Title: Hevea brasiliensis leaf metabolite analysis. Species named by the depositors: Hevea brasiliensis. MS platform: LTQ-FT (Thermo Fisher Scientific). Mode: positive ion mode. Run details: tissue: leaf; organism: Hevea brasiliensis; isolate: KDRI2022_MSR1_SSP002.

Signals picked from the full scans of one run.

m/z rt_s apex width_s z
434.275 1765 8.6e3 9 -
523.218 1765 6.8e3 7 -
621.215 1766 2.6e4 10 1
616.260 1768 1.2e4 12 -
208.039 1769 6.8e3 24 -
311.995 1772 1.8e4 19 -
818.983 1772 7.4e3 22 -
405.207 1772 6.7e3 15 -
266.233 1772 6.2e3 29 -
236.184 1773 1.5e4 21 -
477.231 1775 1.1e4 9 -
369.152 1775 6.3e3 9 -
469.354 1776 2.4e4 54 1
609.294 1776 2.1e4 16 -
619.200 1776 1.5e4 34 1
378.040 1776 1.4e4 25 -
540.613 1776 1.3e4 53 3
816.986 1776 1.2e4 60 -
614.245 1776 9.3e3 22 -
589.189 1776 8.7e3 18 -
472.275 1776 8.4e3 9 -
810.941 1776 6.1e3 13 -
570.827 1776 5.7e3 18 -
379.039 1778 2.6e4 15 -
236.184 1778 1.4e4 9 -
821.909 1778 1.4e4 10 2
553.596 1778 1.2e4 29 -
304.643 1778 1.1e4 7 2
814.989 1778 1.1e4 98 -
491.336 1778 9.6e3 53 -
304.635 1778 8.4e3 7 -
739.258 1778 6.6e3 12 -
305.136 1778 6.5e3 89 -
817.290 1778 5.5e3 15 -
379.029 1778 5.3e3 61 -
307.994 1779 1.5e4 55 -
371.133 1779 1.1e4 6 -
345.115 1781 1.1e4 9 -
295.597 1781 6.7e3 10 -
619.128 1781 5.6e3 6 -
559.179 1782 8.2e3 10 -
311.001 1782 6.3e3 18 -
553.929 1782 5.9e3 50 -
519.186 1782 5.8e3 9 -
653.176 1784 2.2e4 12 1
371.134 1784 2.0e4 8 -
510.179 1784 1.6e4 10 -
659.192 1784 1.2e4 11 -
503.189 1784 1.0e4 11 -
787.279 1784 8.0e3 16 -
295.606 1784 5.4e3 13 -
295.603 1785 1.7e4 12 -
588.196 1785 7.3e3 8 -
782.324 1785 6.5e3 12 -
423.126 1787 1.8e4 8 -
324.602 1787 7.6e3 11 -
575.210 1787 7.1e3 9 -
570.255 1787 6.2e3 6 -
1177.498 1787 6.2e3 12 -
587.244 1787 5.8e3 11 -
586.261 1788 7.7e3 12 -
616.260 1790 2.2e4 9 1
309.004 1791 5.8e3 26 -
331.173 1791 5.4e3 10 -
1019.226 1797 1.4e4 11 1
355.173 1797 8.5e3 14 -
350.218 1797 5.8e3 8 -
469.264 1797 5.6e3 14 -
236.184 1798 1.7e4 32 -
1123.647 1798 1.4e4 47 -
411.199 1798 8.1e3 6 -
405.208 1798 7.3e3 11 2
305.136 1798 6.5e3 23 -
208.039 1800 5.9e3 26 -
418.171 1801 1.7e4 10 -
593.221 1801 9.1e3 11 -
406.243 1801 6.4e3 13 -
423.114 1801 5.6e3 19 -
379.039 1803 2.3e4 17 -
411.199 1803 1.0e4 7 -
612.209 1803 7.7e3 14 -
588.265 1803 6.8e3 7 -
236.180 1803 6.0e3 96 -
931.322 1803 5.6e3 19 -
309.004 1803 5.3e3 13 -
311.001 1805 5.6e3 18 -
599.197 1807 2.9e4 9 1
379.039 1807 2.5e4 24 -
469.354 1807 2.2e4 10 1
621.179 1807 2.0e4 9 -
553.262 1807 1.2e4 37 -
405.208 1808 7.4e3 27 -
415.198 1808 5.8e3 12 -
304.641 1810 1.3e4 40 -
627.315 1810 8.5e3 9 -
304.644 1810 5.7e3 31 -
811.921 1813 2.3e4 21 -
346.071 1813 1.4e4 14 -
306.074 1813 9.7e3 11 -
405.458 1813 5.7e3 34 -
